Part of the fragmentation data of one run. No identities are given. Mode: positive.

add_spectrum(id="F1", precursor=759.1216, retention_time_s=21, mass_to_charge=np.array([121.064, 138.090, 622.029, 623.035]), y=np.array([41, 22, 100, 18]))

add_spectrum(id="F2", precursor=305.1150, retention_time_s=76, mass_to_charge=np.array([106.063, 107.049, 124.074, 134.060, 135.061, 152.069, 176.000, 194.011, 212.023, 230.035]), y=np.array([7, 6, 7, 100, 6, 69, 15, 16, 10, 6]))

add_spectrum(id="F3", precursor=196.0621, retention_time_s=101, mass_to_charge=np.array([80.049, 108.044, 136.039, 178.048]), y=np.array([81, 100, 34, 5]))

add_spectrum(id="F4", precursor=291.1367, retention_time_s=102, mass_to_charge=np.array([120.044, 122.059, 136.075, 214.086, 217.097, 218.105, 228.101, 273.124, 274.107, 291.133]), y=np.array([50, 64, 100, 41, 43, 56, 45, 46, 88, 43]))

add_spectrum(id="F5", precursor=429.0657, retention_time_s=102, mass_to_charge=np.array([178.048, 190.016, 196.059, 208.027, 226.038, 234.008, 252.017, 270.027, 385.069, 403.079]), y=np.array([37, 40, 35, 48, 31, 27, 30, 54, 100, 38]))

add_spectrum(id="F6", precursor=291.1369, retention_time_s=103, mass_to_charge=np.array([110.061, 120.044, 122.059, 136.075, 164.071, 186.091, 214.084, 218.105, 228.101, 274.107]), y=np.array([25, 67, 46, 100, 66, 29, 51, 70, 43, 89]))

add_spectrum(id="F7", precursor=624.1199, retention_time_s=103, mass_to_charge=np.array([385.070, 540.007, 622.029]), y=np.array([4, 10, 100]))

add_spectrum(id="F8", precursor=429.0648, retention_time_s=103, mass_to_charge=np.array([178.049, 196.061, 208.029, 226.037, 239.029, 252.018, 270.028, 367.060, 385.071, 403.082]), y=np.array([36, 24, 33, 49, 22, 62, 46, 21, 100, 28]))

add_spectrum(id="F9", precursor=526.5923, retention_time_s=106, mass_to_charge=np.array([152.073, 178.048, 179.055, 196.060, 252.021, 261.024, 332.034, 333.039, 467.015, 485.016]), y=np.array([11, 43, 11, 100, 22, 14, 55, 21, 23, 44]))

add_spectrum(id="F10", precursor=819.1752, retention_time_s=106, mass_to_charge=np.array([385.075, 403.081, 429.059, 430.065, 431.075, 447.071, 448.074, 449.084, 465.082, 624.109]), y=np.array([17, 16, 50, 15, 5, 100, 24, 5, 4, 6]))

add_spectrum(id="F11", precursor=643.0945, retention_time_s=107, mass_to_charge=np.array([196.054, 218.037, 445.030, 446.047, 447.044, 448.031, 448.534, 450.033, 451.040, 463.043]), y=np.array([7, 9, 42, 7, 7, 100, 29, 10, 33, 7]))

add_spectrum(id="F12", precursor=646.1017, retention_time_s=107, mass_to_charge=np.array([240.022, 448.032, 448.534, 449.035, 451.043, 452.049, 469.057, 470.053, 644.011]), y=np.array([4, 32, 12, 5, 12, 5, 7, 6, 100]))

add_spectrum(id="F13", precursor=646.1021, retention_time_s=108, mass_to_charge=np.array([448.035, 448.533, 451.043, 469.049, 644.009]), y=np.array([22, 7, 15, 8, 100]))

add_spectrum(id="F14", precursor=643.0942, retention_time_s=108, mass_to_charge=np.array([178.048, 240.022, 445.031, 446.042, 448.034, 448.530, 449.034, 451.046, 469.056, 564.505]), y=np.array([19, 24, 89, 21, 100, 84, 25, 47, 47, 16]))

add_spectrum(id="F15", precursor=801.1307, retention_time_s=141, mass_to_charge=np.array([180.099, 187.108, 442.162, 470.150, 488.162, 490.163, 644.013, 645.011]), y=np.array([19, 10, 5, 6, 5, 5, 100, 19]))

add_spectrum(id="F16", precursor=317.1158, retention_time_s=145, mass_to_charge=np.array([91.054, 92.058, 109.064, 118.067, 119.048, 136.075, 137.079, 139.038, 186.927, 209.054]), y=np.array([44, 8, 5, 9, 43, 100, 5, 5, 5, 5]))

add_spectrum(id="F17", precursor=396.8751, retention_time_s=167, mass_to_charge=np.array([110.070, 120.080, 129.102, 197.106, 201.124, 233.122, 237.121, 282.118, 363.694, 387.158]), y=np.array([20, 100, 11, 11, 18, 11, 9, 8, 9, 8]))

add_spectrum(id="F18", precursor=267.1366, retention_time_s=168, mass_to_charge=np.array([69.069, 70.069, 80.050, 86.096, 87.099, 134.024, 136.039, 152.034, 177.049]), y=np.array([36, 5, 5, 100, 5, 9, 5, 20, 5]))

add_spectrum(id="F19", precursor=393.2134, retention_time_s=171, mass_to_charge=np.array([120.081, 153.042, 160.924, 251.022, 377.109, 393.209]), y=np.array([5, 8, 5, 7, 5, 100]))

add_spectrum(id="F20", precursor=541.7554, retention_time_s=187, mass_to_charge=np.array([132.100, 203.138, 209.104, 212.103, 238.119, 308.172, 397.211, 414.236, 440.681, 538.227]), y=np.array([57, 33, 55, 71, 46, 27, 56, 27, 29, 100]))

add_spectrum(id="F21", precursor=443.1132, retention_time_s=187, mass_to_charge=np.array([160.037, 254.045, 272.055, 290.070, 361.084, 371.065, 389.075, 407.085, 408.093, 425.098]), y=np.array([17, 49, 49, 16, 19, 16, 63, 100, 25, 40]))

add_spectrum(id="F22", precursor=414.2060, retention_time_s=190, mass_to_charge=np.array([81.070, 124.072, 138.089, 213.102, 255.116, 256.114, 260.087, 273.123, 274.124, 277.122]), y=np.array([9, 6, 16, 8, 25, 9, 6, 100, 32, 6]))

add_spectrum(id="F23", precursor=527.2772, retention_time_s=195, mass_to_charge=np.array([187.107, 188.111, 209.101, 322.190, 375.704, 525.288]), y=np.array([53, 5, 16, 18, 4, 100]))

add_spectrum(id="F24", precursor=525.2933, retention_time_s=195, mass_to_charge=np.array([110.069, 120.084, 136.074, 169.095, 181.107, 187.109, 209.103, 298.135, 322.184, 525.288]), y=np.array([8, 7, 7, 6, 8, 21, 21, 8, 7, 100]))

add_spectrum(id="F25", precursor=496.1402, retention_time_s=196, mass_to_charge=np.array([106.063, 162.054, 163.057, 180.065, 181.070, 281.056, 299.066, 300.068, 317.076, 318.080]), y=np.array([5, 61, 6, 100, 6, 23, 49, 11, 30, 6]))

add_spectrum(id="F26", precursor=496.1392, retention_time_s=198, mass_to_charge=np.array([134.057, 162.054, 163.056, 180.065, 201.123, 299.066, 300.066, 317.076, 329.111, 330.119]), y=np.array([12, 58, 13, 100, 10, 61, 15, 27, 10, 11]))

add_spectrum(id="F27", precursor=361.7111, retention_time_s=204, mass_to_charge=np.array([86.096, 120.080, 129.102, 162.055, 173.128, 180.064, 184.108, 209.092, 226.119, 244.129]), y=np.array([29, 32, 100, 51, 93, 57, 14, 25, 23, 33]))

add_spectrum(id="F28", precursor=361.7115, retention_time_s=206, mass_to_charge=np.array([84.080, 86.096, 120.081, 129.102, 162.055, 173.128, 180.064, 226.116, 244.129, 304.164]), y=np.array([32, 36, 35, 100, 32, 82, 47, 40, 29, 18]))

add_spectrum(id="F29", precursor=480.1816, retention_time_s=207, mass_to_charge=np.array([319.072, 337.083, 338.088, 355.092, 444.154, 445.158, 460.146, 462.163, 463.173, 480.180]), y=np.array([85, 100, 16, 27, 29, 12, 16, 54, 27, 42]))

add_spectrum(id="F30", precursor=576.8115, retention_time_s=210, mass_to_charge=np.array([141.102, 169.098, 209.105, 286.175, 287.177, 322.186, 323.192, 387.229, 425.219, 546.265]), y=np.array([8, 47, 11, 100, 22, 20, 11, 11, 10, 12]))

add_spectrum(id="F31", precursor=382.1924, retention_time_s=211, mass_to_charge=np.array([166.088, 183.076, 348.107, 358.172, 365.084, 365.117, 382.189]), y=np.array([9, 10, 13, 13, 8, 14, 100]))

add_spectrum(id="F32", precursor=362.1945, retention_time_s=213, mass_to_charge=np.array([84.080, 180.099, 187.141, 210.920, 218.053, 241.115, 328.922, 338.915, 362.189]), y=np.array([12, 11, 13, 12, 11, 10, 12, 11, 100]))

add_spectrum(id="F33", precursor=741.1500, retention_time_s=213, mass_to_charge=np.array([561.099, 562.095, 576.793, 613.600, 726.628, 741.141]), y=np.array([5, 5, 4, 5, 5, 100]))

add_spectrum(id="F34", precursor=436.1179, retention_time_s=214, mass_to_charge=np.array([344.102, 372.100, 400.093, 401.098, 402.093, 418.104, 419.105, 436.115]), y=np.array([4, 8, 100, 28, 4, 42, 12, 7]))

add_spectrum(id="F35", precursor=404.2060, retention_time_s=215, mass_to_charge=np.array([69.033, 124.076, 136.077, 153.079, 250.932, 353.084, 401.195, 401.694, 402.198, 404.200]), y=np.array([3, 2, 3, 3, 3, 3, 3, 5, 3, 100]))

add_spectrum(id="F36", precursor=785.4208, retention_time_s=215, mass_to_charge=np.array([133.088, 180.100, 579.663, 785.416]), y=np.array([3, 3, 2, 100]))

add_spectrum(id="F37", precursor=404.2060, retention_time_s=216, mass_to_charge=np.array([86.096, 307.934, 386.115, 401.700, 402.074, 402.201, 404.201]), y=np.array([6, 4, 6, 9, 6, 7, 100]))

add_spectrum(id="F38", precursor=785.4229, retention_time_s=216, mass_to_charge=np.array([90.976, 138.054, 593.403, 622.028, 625.211, 785.413]), y=np.array([5, 3, 4, 5, 3, 100]))

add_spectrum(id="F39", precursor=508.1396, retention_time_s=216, mass_to_charge=np.array([452.087, 453.091, 470.099, 471.104, 472.112, 473.116, 488.110, 489.114, 490.124, 506.121]), y=np.array([37, 15, 100, 22, 32, 16, 69, 18, 31, 34]))

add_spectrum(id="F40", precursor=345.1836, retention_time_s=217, mass_to_charge=np.array([194.081, 197.106, 213.137, 225.137, 227.154, 257.127, 271.143, 285.159, 286.165, 345.181]), y=np.array([13, 28, 24, 17, 16, 21, 43, 75, 34, 100]))

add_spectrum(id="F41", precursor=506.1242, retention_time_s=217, mass_to_charge=np.array([452.087, 453.093, 470.100, 471.100, 472.108, 488.112, 489.111, 490.118, 491.133, 506.124]), y=np.array([23, 20, 100, 26, 7, 94, 33, 15, 7, 30]))

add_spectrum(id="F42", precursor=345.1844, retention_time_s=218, mass_to_charge=np.array([197.108, 211.123, 213.138, 225.139, 227.155, 257.128, 271.143, 285.160, 286.165, 345.181]), y=np.array([30, 15, 33, 18, 22, 19, 32, 67, 23, 100]))

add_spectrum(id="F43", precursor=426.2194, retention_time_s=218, mass_to_charge=np.array([129.054, 180.101, 299.084, 349.191, 423.210, 423.248, 423.714, 426.216]), y=np.array([2, 8, 2, 3, 6, 2, 5, 100]))

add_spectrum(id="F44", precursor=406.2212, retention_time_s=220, mass_to_charge=np.array([89.064, 130.064, 180.100, 261.100, 275.138, 361.144, 403.709, 404.200, 404.703, 406.217]), y=np.array([4, 12, 5, 8, 6, 4, 16, 5, 5, 100]))

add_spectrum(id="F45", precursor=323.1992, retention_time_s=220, mass_to_charge=np.array([95.082, 108.080, 109.084, 124.076, 138.092, 150.092, 156.101, 162.093, 168.102, 180.100]), y=np.array([12, 100, 15, 22, 17, 11, 15, 10, 27, 53]))

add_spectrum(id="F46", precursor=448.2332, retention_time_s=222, mass_to_charge=np.array([89.059, 130.064, 180.102, 268.082, 361.143, 379.150, 445.225, 445.722, 446.218, 448.228]), y=np.array([2, 3, 3, 2, 3, 3, 4, 4, 2, 100]))

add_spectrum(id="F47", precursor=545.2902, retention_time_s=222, mass_to_charge=np.array([124.078, 180.110, 229.160, 312.041, 542.775, 543.276, 545.283]), y=np.array([4, 7, 4, 4, 7, 7, 100]))

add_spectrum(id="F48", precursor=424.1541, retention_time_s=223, mass_to_charge=np.array([201.100, 243.112, 261.122, 262.128, 378.140, 406.140, 407.142, 408.146, 424.153]), y=np.array([8, 9, 26, 4, 11, 100, 25, 5, 8]))

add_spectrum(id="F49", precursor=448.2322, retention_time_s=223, mass_to_charge=np.array([120.083, 130.065, 379.151, 412.095, 413.102, 430.104, 431.106, 445.214, 445.720, 448.227]), y=np.array([6, 20, 9, 38, 11, 100, 32, 9, 10, 79]))

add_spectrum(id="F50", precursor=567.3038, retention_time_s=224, mass_to_charge=np.array([89.057, 133.082, 180.099, 186.090, 333.132, 404.211, 564.296, 564.795, 565.288, 567.299]), y=np.array([5, 3, 8, 4, 4, 4, 12, 10, 8, 100]))

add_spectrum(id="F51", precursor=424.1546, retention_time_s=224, mass_to_charge=np.array([146.023, 201.099, 243.109, 261.123, 262.129, 378.146, 406.139, 407.145, 424.149]), y=np.array([5, 9, 7, 30, 6, 11, 100, 25, 6]))

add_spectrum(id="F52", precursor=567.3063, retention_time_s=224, mass_to_charge=np.array([89.059, 133.087, 136.072, 180.098, 235.120, 237.125, 437.232, 564.289, 564.793, 567.299]), y=np.array([3, 5, 3, 5, 3, 4, 3, 11, 11, 100]))

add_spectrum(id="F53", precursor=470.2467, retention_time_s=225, mass_to_charge=np.array([180.099, 303.175, 432.115, 450.127, 451.129, 467.225, 467.731, 468.144, 468.317, 470.242]), y=np.array([6, 4, 5, 26, 7, 7, 6, 19, 5, 100]))

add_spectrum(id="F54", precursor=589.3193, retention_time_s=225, mass_to_charge=np.array([133.085, 177.113, 305.188, 419.064, 433.040, 586.302, 586.801, 587.287]), y=np.array([18, 14, 13, 13, 13, 100, 27, 15]))

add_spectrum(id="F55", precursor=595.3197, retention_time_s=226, mass_to_charge=np.array([180.102, 181.102, 275.139, 276.143, 293.147, 303.169, 305.185]), y=np.array([100, 14, 39, 7, 7, 7, 7]))

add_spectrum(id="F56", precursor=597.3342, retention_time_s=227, mass_to_charge=np.array([180.101, 181.105, 275.139, 276.141, 293.149, 305.185, 597.329]), y=np.array([100, 15, 27, 5, 17, 6, 10]))

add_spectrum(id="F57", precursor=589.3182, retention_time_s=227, mass_to_charge=np.array([129.101, 133.085, 241.134, 249.159, 305.169, 393.213, 586.309, 586.796, 587.308, 589.311]), y=np.array([4, 5, 3, 2, 2, 2, 18, 5, 5, 100]))

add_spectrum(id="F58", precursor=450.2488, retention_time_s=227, mass_to_charge=np.array([159.091, 412.096, 430.099, 431.100, 432.120, 447.237, 447.330, 448.112, 448.333, 450.242]), y=np.array([12, 17, 18, 9, 16, 16, 15, 18, 10, 100]))

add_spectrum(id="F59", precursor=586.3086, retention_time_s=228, mass_to_charge=np.array([89.058, 133.084, 327.168, 345.178, 410.671, 573.296, 586.304]), y=np.array([42, 38, 29, 33, 31, 31, 100]))

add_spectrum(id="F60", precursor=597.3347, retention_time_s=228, mass_to_charge=np.array([180.102, 181.105, 275.139, 276.142, 293.150, 305.186, 597.327]), y=np.array([100, 11, 37, 7, 16, 5, 7]))

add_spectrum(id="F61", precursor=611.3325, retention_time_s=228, mass_to_charge=np.array([89.060, 133.087, 151.096, 261.132, 349.177, 375.203, 608.317, 608.820, 609.315, 611.326]), y=np.array([3, 4, 2, 2, 2, 2, 11, 9, 6, 100]))

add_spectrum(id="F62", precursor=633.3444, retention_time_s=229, mass_to_charge=np.array([288.045, 481.250, 510.192, 510.563, 630.319, 630.841, 631.188, 631.238, 631.333, 633.340]), y=np.array([5, 5, 5, 5, 11, 7, 7, 5, 9, 100]))

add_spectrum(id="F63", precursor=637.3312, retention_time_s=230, mass_to_charge=np.array([180.101, 343.166, 344.173, 345.179, 469.256, 470.263, 512.240, 513.245, 634.342, 637.322]), y=np.array([7, 28, 100, 20, 21, 9, 15, 6, 8, 52]))

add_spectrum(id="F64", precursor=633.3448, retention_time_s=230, mass_to_charge=np.array([133.083, 343.164, 344.173, 469.259, 470.266, 512.235, 630.334, 630.831, 631.205, 633.338]), y=np.array([4, 4, 14, 14, 3, 8, 14, 3, 11, 100]))

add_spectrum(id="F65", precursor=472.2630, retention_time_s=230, mass_to_charge=np.array([126.087, 294.105, 344.166, 345.172, 469.253, 469.753, 470.239]), y=np.array([27, 28, 26, 82, 88, 24, 100]))

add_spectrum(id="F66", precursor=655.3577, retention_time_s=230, mass_to_charge=np.array([75.044, 133.083, 180.101, 622.030, 644.863, 652.217, 652.298, 652.352, 652.843, 655.350]), y=np.array([4, 5, 5, 7, 4, 4, 4, 9, 20, 100]))

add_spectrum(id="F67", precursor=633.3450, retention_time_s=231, mass_to_charge=np.array([89.059, 155.069, 344.174, 613.202, 630.328, 630.832, 631.198, 631.332, 631.834, 633.338]), y=np.array([3, 2, 3, 3, 17, 11, 10, 4, 3, 100]))

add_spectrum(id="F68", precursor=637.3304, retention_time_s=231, mass_to_charge=np.array([180.102, 343.165, 344.172, 345.179, 469.255, 512.236, 633.837, 634.341, 634.848, 637.324]), y=np.array([22, 35, 100, 20, 24, 12, 73, 33, 15, 52]))

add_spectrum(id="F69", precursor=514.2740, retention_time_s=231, mass_to_charge=np.array([180.101, 229.154, 231.122, 305.186, 511.241, 511.286, 514.268]), y=np.array([7, 9, 5, 7, 8, 7, 100]))

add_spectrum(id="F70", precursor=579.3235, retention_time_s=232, mass_to_charge=np.array([180.101, 181.104, 275.139, 305.185]), y=np.array([100, 11, 10, 4]))

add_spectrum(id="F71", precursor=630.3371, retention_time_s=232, mass_to_charge=np.array([133.085, 137.059, 180.100, 261.132, 327.209, 331.174, 437.245, 459.268, 609.000, 630.331]), y=np.array([29, 14, 17, 26, 14, 18, 14, 15, 15, 100]))

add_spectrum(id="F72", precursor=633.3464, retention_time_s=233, mass_to_charge=np.array([89.060, 133.085, 177.113, 221.141, 331.172, 613.191, 630.332, 630.833, 631.207, 633.337]), y=np.array([9, 29, 10, 6, 6, 4, 13, 6, 16, 100]))

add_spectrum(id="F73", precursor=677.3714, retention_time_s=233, mass_to_charge=np.array([311.073, 414.225, 421.209, 450.201, 550.008, 559.109, 674.348, 674.859, 675.346, 677.364]), y=np.array([5, 6, 6, 5, 5, 6, 15, 9, 12, 100]))

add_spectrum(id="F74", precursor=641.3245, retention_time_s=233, mass_to_charge=np.array([89.059, 180.103, 181.103, 217.107, 305.180, 319.124, 333.062, 337.139, 437.236, 481.259]), y=np.array([14, 100, 11, 10, 9, 24, 49, 16, 13, 10]))

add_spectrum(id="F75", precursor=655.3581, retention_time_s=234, mass_to_charge=np.array([89.059, 133.086, 177.117, 243.123, 349.180, 481.263, 652.347, 652.846, 653.351, 655.351]), y=np.array([3, 5, 2, 2, 2, 2, 15, 5, 3, 100]))

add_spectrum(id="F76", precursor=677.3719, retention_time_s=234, mass_to_charge=np.array([133.083, 177.110, 217.103, 305.165, 327.211, 666.879, 674.358, 674.859, 675.352, 677.362]), y=np.array([5, 6, 2, 3, 3, 2, 17, 12, 7, 100]))

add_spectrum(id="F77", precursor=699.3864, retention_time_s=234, mass_to_charge=np.array([133.086, 166.052, 177.113, 603.243, 644.014, 696.367, 696.874, 697.374, 697.873, 699.379]), y=np.array([8, 4, 6, 4, 10, 18, 12, 7, 5, 100]))

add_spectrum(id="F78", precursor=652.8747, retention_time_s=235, mass_to_charge=np.array([89.058, 111.041, 133.086, 177.111, 199.096, 221.142, 239.149, 419.232, 429.137, 651.336]), y=np.array([100, 29, 85, 69, 23, 24, 36, 23, 34, 23]))

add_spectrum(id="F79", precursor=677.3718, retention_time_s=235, mass_to_charge=np.array([89.058, 131.070, 133.085, 261.143, 666.881, 674.357, 674.857, 675.358, 675.853, 677.365]), y=np.array([4, 2, 6, 2, 2, 16, 9, 7, 3, 100]))

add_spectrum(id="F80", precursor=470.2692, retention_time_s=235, mass_to_charge=np.array([126.091, 166.086, 180.101, 285.160, 344.172, 345.180, 346.183, 470.264]), y=np.array([4, 8, 6, 4, 10, 100, 24, 47]))

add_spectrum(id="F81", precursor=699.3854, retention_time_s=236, mass_to_charge=np.array([89.058, 133.085, 177.112, 245.134, 644.012, 696.374, 696.869, 697.364, 697.877, 699.376]), y=np.array([16, 24, 15, 6, 22, 14, 5, 9, 6, 100]))

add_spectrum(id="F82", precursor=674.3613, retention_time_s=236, mass_to_charge=np.array([89.059, 133.084, 177.111, 243.121, 349.177, 393.215, 463.266, 474.514, 609.300, 674.353]), y=np.array([10, 31, 23, 8, 8, 9, 8, 8, 9, 100]))

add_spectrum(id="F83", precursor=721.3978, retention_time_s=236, mass_to_charge=np.array([89.057, 133.085, 357.063, 569.287, 590.638, 710.404, 718.372, 718.892, 719.386, 721.392]), y=np.array([4, 4, 4, 4, 4, 5, 12, 6, 5, 100]))

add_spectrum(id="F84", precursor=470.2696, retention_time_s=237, mass_to_charge=np.array([83.085, 126.091, 166.086, 180.102, 285.159, 344.173, 345.181, 346.184, 470.265]), y=np.array([5, 6, 10, 4, 6, 6, 100, 23, 36]))

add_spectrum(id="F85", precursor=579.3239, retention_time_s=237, mass_to_charge=np.array([180.101, 181.105, 275.139, 305.189]), y=np.array([100, 17, 14, 5]))

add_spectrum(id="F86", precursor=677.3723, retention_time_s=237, mass_to_charge=np.array([89.058, 133.085, 134.089, 137.061, 177.112, 221.139, 674.351, 674.861, 675.856, 677.364]), y=np.array([14, 33, 6, 6, 20, 6, 28, 9, 7, 100]))

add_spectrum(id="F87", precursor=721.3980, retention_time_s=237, mass_to_charge=np.array([133.086, 321.177, 331.179, 357.058, 481.267, 718.378, 718.887, 719.388, 719.879, 721.391]), y=np.array([9, 4, 6, 6, 5, 12, 11, 9, 8, 100]))

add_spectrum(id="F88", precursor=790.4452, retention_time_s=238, mass_to_charge=np.array([157.108, 180.105, 365.150, 470.263, 471.268, 472.268, 674.467]), y=np.array([5, 5, 5, 100, 31, 17, 4]))

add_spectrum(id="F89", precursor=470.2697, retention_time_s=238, mass_to_charge=np.array([126.091, 166.085, 180.101, 285.160, 344.172, 345.181, 346.184, 470.264]), y=np.array([6, 9, 5, 6, 7, 100, 23, 34]))

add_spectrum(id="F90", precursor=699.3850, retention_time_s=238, mass_to_charge=np.array([89.059, 133.085, 177.113, 644.000, 688.383, 696.369, 696.874, 697.374, 697.869, 699.378]), y=np.array([4, 4, 3, 4, 4, 16, 13, 3, 3, 100]))

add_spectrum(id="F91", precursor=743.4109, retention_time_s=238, mass_to_charge=np.array([393.213, 437.231, 546.921, 644.002, 740.397, 740.897, 741.347, 741.399, 741.888, 743.402]), y=np.array([4, 3, 3, 4, 13, 7, 4, 9, 6, 100]))

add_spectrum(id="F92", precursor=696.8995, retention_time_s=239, mass_to_charge=np.array([89.060, 133.085, 134.086, 155.071, 177.114, 221.140, 243.120, 327.203, 331.176, 419.224]), y=np.array([55, 100, 29, 27, 49, 27, 26, 38, 21, 24]))

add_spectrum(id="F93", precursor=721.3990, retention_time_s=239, mass_to_charge=np.array([89.060, 133.086, 175.097, 177.114, 221.141, 718.380, 718.883, 719.378, 719.882, 721.390]), y=np.array([6, 9, 2, 3, 2, 7, 11, 5, 2, 100]))

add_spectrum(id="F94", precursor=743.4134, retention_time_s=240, mass_to_charge=np.array([89.059, 133.085, 177.111, 269.141, 622.025, 740.257, 740.400, 740.892, 741.401, 743.403]), y=np.array([12, 8, 10, 4, 6, 3, 13, 8, 9, 100]))

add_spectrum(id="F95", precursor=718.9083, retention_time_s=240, mass_to_charge=np.array([89.059, 133.084, 177.112, 283.179, 419.217, 437.231, 710.403, 710.896, 711.396, 717.315]), y=np.array([83, 84, 100, 48, 45, 45, 48, 45, 48, 46]))

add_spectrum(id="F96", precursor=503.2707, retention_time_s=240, mass_to_charge=np.array([89.059, 133.088, 138.097, 261.129, 376.222, 481.266, 492.253, 496.107, 501.601, 503.267]), y=np.array([9, 5, 5, 6, 5, 8, 7, 5, 11, 100]))

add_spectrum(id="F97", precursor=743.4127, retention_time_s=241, mass_to_charge=np.array([87.046, 133.085, 393.212, 732.408, 739.868, 740.394, 740.900, 741.395, 741.897, 743.404]), y=np.array([4, 11, 2, 3, 2, 11, 9, 7, 2, 100]))

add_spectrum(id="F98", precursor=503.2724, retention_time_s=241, mass_to_charge=np.array([133.085, 180.104, 311.149, 357.147, 420.887, 481.269, 500.242, 501.258, 501.600, 503.266]), y=np.array([16, 10, 6, 7, 5, 10, 5, 24, 24, 100]))

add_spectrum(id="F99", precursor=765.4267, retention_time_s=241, mass_to_charge=np.array([133.088, 173.077, 178.114, 542.266, 622.037, 644.008, 720.890, 762.409, 762.914, 763.391]), y=np.array([50, 37, 36, 39, 45, 100, 32, 53, 43, 42]))

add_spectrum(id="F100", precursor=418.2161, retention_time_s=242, mass_to_charge=np.array([107.049, 146.060, 188.074, 235.123, 294.111, 294.133, 295.142, 296.149, 384.063, 416.311]), y=np.array([16, 13, 7, 12, 17, 14, 100, 18, 29, 6]))

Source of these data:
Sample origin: Homo sapiens
MS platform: maXis
Preparation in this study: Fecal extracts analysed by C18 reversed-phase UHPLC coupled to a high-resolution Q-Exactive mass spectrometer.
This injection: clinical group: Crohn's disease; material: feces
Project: IBD Severity Part 2 Human Samples
